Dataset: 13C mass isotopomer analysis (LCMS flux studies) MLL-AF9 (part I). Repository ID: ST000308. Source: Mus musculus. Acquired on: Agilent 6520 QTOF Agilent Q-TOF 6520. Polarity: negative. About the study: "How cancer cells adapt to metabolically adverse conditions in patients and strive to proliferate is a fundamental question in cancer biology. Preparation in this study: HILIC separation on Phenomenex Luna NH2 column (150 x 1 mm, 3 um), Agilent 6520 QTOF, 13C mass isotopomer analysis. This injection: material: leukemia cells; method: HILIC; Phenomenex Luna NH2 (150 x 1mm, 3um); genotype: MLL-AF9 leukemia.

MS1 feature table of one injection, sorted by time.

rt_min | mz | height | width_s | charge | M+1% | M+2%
3.22 | 830.492 | 1.2e3 | 16 | - | - | -
3.23 | 403.310 | 3.6e3 | 22 | - | - | -
3.23 | 289.058 | 3.0e3 | 67 | - | - | -
3.23 | 427.326 | 2.8e3 | 16 | - | - | -
3.23 | 269.054 | 1.4e3 | 7 | - | - | -
3.23 | 330.918 | 1.4e3 | 31 | - | - | -
3.23 | 274.052 | 1.3e3 | 90 | - | - | -
3.23 | 480.174 | 1.2e3 | 16 | - | - | -
3.25 | 345.258 | 1.7e3 | 16 | - | - | -
3.25 | 298.246 | 1.3e3 | 10 | - | - | -
3.27 | 121.029 | 4.2e3 | 15 | - | - | -
3.27 | 391.351 | 2.9e3 | 21 | 1 | 37 | -
3.27 | 490.320 | 2.8e3 | 18 | - | - | -
3.27 | 447.133 | 1.9e3 | 18 | - | - | -
3.27 | 271.152 | 1.8e3 | 42 | - | - | -
3.27 | 345.094 | 1.7e3 | 5 | - | - | -
3.27 | 617.487 | 1.5e3 | 16 | - | - | -
3.28 | 389.294 | 3.7e3 | 12 | - | - | -
3.28 | 525.146 | 1.5e3 | 7 | - | - | -
3.28 | 477.258 | 1.3e3 | 11 | - | - | -
3.28 | 386.823 | 1.2e3 | 18 | - | - | -
3.30 | 441.270 | 2.3e3 | 12 | - | - | -
3.30 | 223.134 | 2.0e3 | 15 | - | - | -
3.30 | 749.507 | 1.2e3 | 9 | - | - | -
3.32 | 278.054 | 5.4e3 | 34 | - | - | -
3.32 | 134.047 | 3.0e3 | 18 | - | - | -
3.32 | 531.274 | 2.6e3 | 17 | 1 | 36 | -
3.32 | 533.287 | 2.1e3 | 20 | - | - | -
3.32 | 447.340 | 1.8e3 | 18 | - | - | -
3.32 | 778.505 | 1.4e3 | 35 | - | - | -
3.32 | 779.519 | 1.2e3 | 9 | - | - | -
3.33 | 760.537 | 3.5e3 | 30 | - | - | -
3.33 | 258.060 | 3.1e3 | 30 | - | - | -
3.33 | 443.235 | 2.5e3 | 15 | - | - | -
3.33 | 734.518 | 2.0e3 | 19 | - | - | -
3.33 | 413.246 | 1.8e3 | 19 | - | - | -
3.35 | 752.489 | 2.4e3 | 32 | - | - | -
3.35 | 319.227 | 2.3e3 | 18 | - | - | -
3.35 | 413.252 | 1.7e3 | 7 | - | - | -
3.35 | 765.397 | 1.3e3 | 14 | 1 | 57 | -
3.37 | 750.491 | 4.4e3 | 40 | - | - | -
3.37 | 383.346 | 2.0e3 | 12 | - | - | -
3.37 | 193.053 | 1.8e3 | 8 | - | - | -
3.37 | 706.498 | 1.5e3 | 57 | 1 | 70 | -
3.37 | 229.147 | 1.4e3 | 9 | - | - | -
3.37 | 610.415 | 1.4e3 | 21 | - | - | -
3.38 | 732.516 | 4.0e3 | 39 | - | - | -
3.38 | 280.052 | 2.4e3 | 15 | - | - | -
3.38 | 371.063 | 1.5e3 | 8 | - | - | -
3.38 | 753.502 | 1.3e3 | 42 | - | - | -
3.38 | 323.190 | 1.3e3 | 17 | - | - | -
3.38 | 832.544 | 1.2e3 | 18 | - | - | -
3.40 | 896.019 | 5.8e3 | 7 | - | - | -
3.40 | 474.385 | 5.5e3 | 29 | - | - | -
3.40 | 733.528 | 3.8e3 | 35 | 1 | 54 | -
3.40 | 862.574 | 2.2e3 | 21 | - | - | -
3.40 | 261.057 | 1.7e3 | 32 | - | - | -
3.40 | 966.996 | 1.4e3 | 15 | - | - | -
3.40 | 779.510 | 1.4e3 | 13 | - | - | -
3.42 | 782.529 | 3.4e3 | 45 | - | - | -
3.42 | 711.507 | 2.4e3 | 21 | - | - | -
3.42 | 445.355 | 1.5e3 | 15 | - | - | -
3.42 | 247.170 | 1.5e3 | 17 | - | - | -
3.42 | 439.283 | 1.2e3 | 6 | - | - | -
3.43 | 225.183 | 2.4e3 | 19 | - | - | -
3.43 | 445.131 | 2.3e3 | 33 | - | - | -
3.43 | 847.549 | 2.0e3 | 35 | 1 | 73 | -
3.43 | 840.534 | 1.7e3 | 13 | - | - | -
3.43 | 269.140 | 1.6e3 | 19 | - | - | -
3.43 | 211.134 | 1.4e3 | 11 | - | - | -
3.43 | 243.075 | 1.3e3 | 8 | - | - | -
3.43 | 830.287 | 1.3e3 | 65 | - | - | -
3.45 | 485.280 | 2.2e3 | 16 | - | - | -
3.45 | 355.204 | 1.4e3 | 16 | - | - | -
3.47 | 481.259 | 5.9e3 | 18 | - | - | -
3.47 | 636.210 | 5.2e3 | 105 | - | - | -
3.47 | 709.503 | 4.1e3 | 38 | - | - | -
3.47 | 325.170 | 2.9e3 | 47 | - | - | -
3.47 | 638.209 | 2.5e3 | 46 | 1 | 49 | -
3.47 | 888.535 | 2.2e3 | 16 | 1 | 68 | 54
3.47 | 326.035 | 2.1e3 | 33 | - | - | -
3.47 | 368.247 | 1.8e3 | 37 | - | - | -
3.47 | 696.176 | 1.3e3 | 100 | - | - | -
3.47 | 248.046 | 1.3e3 | 20 | - | - | -
3.48 | 759.543 | 5.9e3 | 29 | - | - | -
3.48 | 751.492 | 2.6e3 | 24 | - | - | -
3.48 | 218.043 | 2.0e3 | 7 | - | - | -
3.48 | 401.049 | 1.7e3 | 32 | - | - | -
3.48 | 469.291 | 1.4e3 | 15 | - | - | -
3.48 | 383.289 | 1.4e3 | 18 | - | - | -
3.48 | 515.277 | 1.3e3 | 58 | - | - | -
3.48 | 241.147 | 1.3e3 | 12 | - | - | -
3.50 | 829.286 | 2.0e3 | 46 | - | - | -
3.50 | 482.271 | 1.8e3 | 16 | - | - | -
3.50 | 755.512 | 1.4e3 | 28 | - | - | -
3.50 | 831.284 | 1.4e3 | 97 | - | - | -
3.50 | 392.288 | 1.3e3 | 53 | - | - | -
3.52 | 369.241 | 3.0e3 | 53 | - | - | -
3.52 | 839.540 | 2.3e3 | 25 | - | - | -
3.52 | 251.129 | 2.0e3 | 9 | - | - | -
3.52 | 605.400 | 1.3e3 | 17 | - | - | -
3.52 | 400.054 | 1.2e3 | 31 | - | - | -
3.53 | 758.532 | 4.5e3 | 44 | - | - | -
3.53 | 345.135 | 3.7e3 | 14 | - | - | -
3.53 | 295.222 | 2.5e3 | 11 | - | - | -
3.53 | 888.553 | 2.4e3 | 6 | - | - | -
3.53 | 218.041 | 2.0e3 | 63 | - | - | -
3.53 | 257.174 | 1.8e3 | 20 | - | - | -
3.53 | 794.530 | 1.4e3 | 13 | - | - | -
3.55 | 662.473 | 2.7e3 | 24 | 1 | 45 | -
3.55 | 710.517 | 2.2e3 | 15 | - | - | -
3.55 | 269.214 | 2.2e3 | 15 | - | - | -
3.55 | 724.502 | 2.1e3 | 13 | - | - | -
3.55 | 813.545 | 2.0e3 | 29 | - | - | -
3.55 | 245.043 | 1.9e3 | 31 | - | - | -
3.55 | 716.495 | 1.6e3 | 23 | - | - | -
3.55 | 197.806 | 1.4e3 | 55 | - | - | -
3.55 | 455.243 | 1.3e3 | 20 | - | - | -
3.57 | 825.554 | 1.4e3 | 23 | - | - | -
3.57 | 848.547 | 1.4e3 | 17 | - | - | -
3.57 | 717.494 | 1.4e3 | 18 | - | - | -
3.57 | 890.544 | 1.3e3 | 23 | 1 | 83 | -
3.57 | 133.051 | 1.2e3 | 24 | - | - | -
3.58 | 353.339 | 1.6e3 | 27 | - | - | -
3.58 | 193.052 | 1.3e3 | 12 | - | - | -
3.58 | 249.974 | 1.3e3 | 42 | - | - | -
3.62 | 722.501 | 4.9e3 | 25 | - | - | -
3.62 | 901.544 | 2.7e3 | 42 | - | - | -
3.62 | 221.153 | 2.0e3 | 30 | - | - | -
3.62 | 249.180 | 1.5e3 | 8 | - | - | -
3.62 | 658.443 | 1.3e3 | 29 | - | - | -
3.62 | 193.157 | 1.2e3 | 27 | - | - | -
3.63 | 806.541 | 2.4e3 | 9 | - | - | -
3.63 | 299.200 | 2.1e3 | 9 | - | - | -
3.63 | 197.152 | 1.2e3 | 35 | - | - | -
3.63 | 690.496 | 1.2e3 | 22 | - | - | -
3.65 | 329.152 | 5.1e3 | 24 | 1 | 24 | 39
3.65 | 723.510 | 3.8e3 | 22 | - | - | -
3.65 | 776.535 | 3.1e3 | 32 | - | - | -
3.65 | 742.504 | 2.7e3 | 15 | - | - | -
3.65 | 697.173 | 1.6e3 | 52 | - | - | -
3.65 | 193.056 | 1.4e3 | 18 | - | - | -
3.65 | 825.539 | 1.4e3 | 5 | - | - | -
3.65 | 715.181 | 1.3e3 | 37 | 1 | 40 | -
3.65 | 744.508 | 1.3e3 | 26 | - | - | -
3.65 | 777.514 | 1.2e3 | 36 | - | - | -
3.67 | 780.519 | 3.9e3 | 33 | 1 | 60 | -
3.67 | 465.340 | 1.8e3 | 8 | - | - | -
3.67 | 630.386 | 1.7e3 | 23 | - | - | -
3.67 | 220.145 | 1.5e3 | 29 | - | - | -
3.67 | 725.509 | 1.4e3 | 12 | 1 | 74 | -
3.67 | 517.152 | 1.4e3 | 9 | - | - | -
3.67 | 504.098 | 1.3e3 | 40 | - | - | -
3.67 | 663.477 | 1.2e3 | 19 | - | - | -
3.68 | 499.377 | 1.8e3 | 20 | 1 | 50 | -
3.68 | 695.477 | 1.6e3 | 22 | - | - | -
3.68 | 807.553 | 1.6e3 | 20 | - | - | -
3.68 | 710.531 | 1.6e3 | 9 | - | - | -
3.68 | 902.548 | 1.5e3 | 38 | - | - | -
3.68 | 834.576 | 1.3e3 | 18 | - | - | -
3.70 | 806.534 | 2.4e3 | 29 | - | - | -
3.70 | 441.328 | 1.9e3 | 24 | - | - | -
3.70 | 743.498 | 1.6e3 | 18 | - | - | -
3.70 | 849.539 | 1.3e3 | 28 | - | - | -
3.72 | 705.990 | 5.2e3 | 4 | - | - | -
3.72 | 688.489 | 4.5e3 | 25 | 1 | 49 | -
3.72 | 865.539 | 2.8e3 | 32 | - | - | -
3.72 | 502.100 | 1.9e3 | 64 | - | - | -
3.72 | 434.265 | 1.5e3 | 24 | - | - | -
3.73 | 281.245 | 2.0e3 | 30 | - | - | -
3.73 | 427.319 | 1.9e3 | 18 | 1 | 46 | -
3.73 | 297.167 | 1.7e3 | 28 | - | - | -
3.75 | 888.569 | 2.3e3 | 21 | 1 | 68 | -
3.75 | 877.542 | 2.3e3 | 27 | - | - | -
3.75 | 236.104 | 1.9e3 | 28 | - | - | -
3.75 | 312.159 | 1.8e3 | 28 | - | - | -
3.75 | 773.154 | 1.4e3 | 89 | - | - | -
3.77 | 464.346 | 1.5e3 | 17 | - | - | -
3.77 | 831.492 | 1.5e3 | 20 | - | - | -
3.77 | 899.530 | 1.3e3 | 35 | - | - | -
3.77 | 241.141 | 1.2e3 | 8 | - | - | -
3.78 | 424.790 | 1.3e3 | 84 | - | - | -
3.80 | 185.153 | 3.3e3 | 27 | - | - | -
3.80 | 800.539 | 2.4e3 | 15 | - | - | -
3.80 | 212.088 | 2.2e3 | 39 | - | - | -
3.80 | 398.288 | 1.7e3 | 15 | - | - | -
3.82 | 864.539 | 3.9e3 | 33 | - | - | -
3.82 | 866.535 | 2.2e3 | 34 | - | - | -
3.82 | 390.824 | 1.7e3 | 66 | - | - | -
3.82 | 368.243 | 1.4e3 | 20 | - | - | -
3.82 | 239.128 | 1.3e3 | 9 | - | - | -
3.82 | 365.118 | 1.2e3 | 21 | - | - | -
3.83 | 224.164 | 3.1e3 | 28 | - | - | -
3.83 | 822.504 | 2.9e3 | 4 | - | - | -
3.83 | 393.367 | 2.4e3 | 17 | 1 | 34 | -
3.83 | 715.500 | 2.3e3 | 15 | - | - | -
3.83 | 334.082 | 2.2e3 | 23 | - | - | -
3.83 | 851.529 | 2.1e3 | 30 | 1 | 51 | -
3.85 | 838.550 | 4.6e3 | 49 | 1 | 51 | -
3.85 | 799.545 | 4.6e3 | 52 | - | - | -
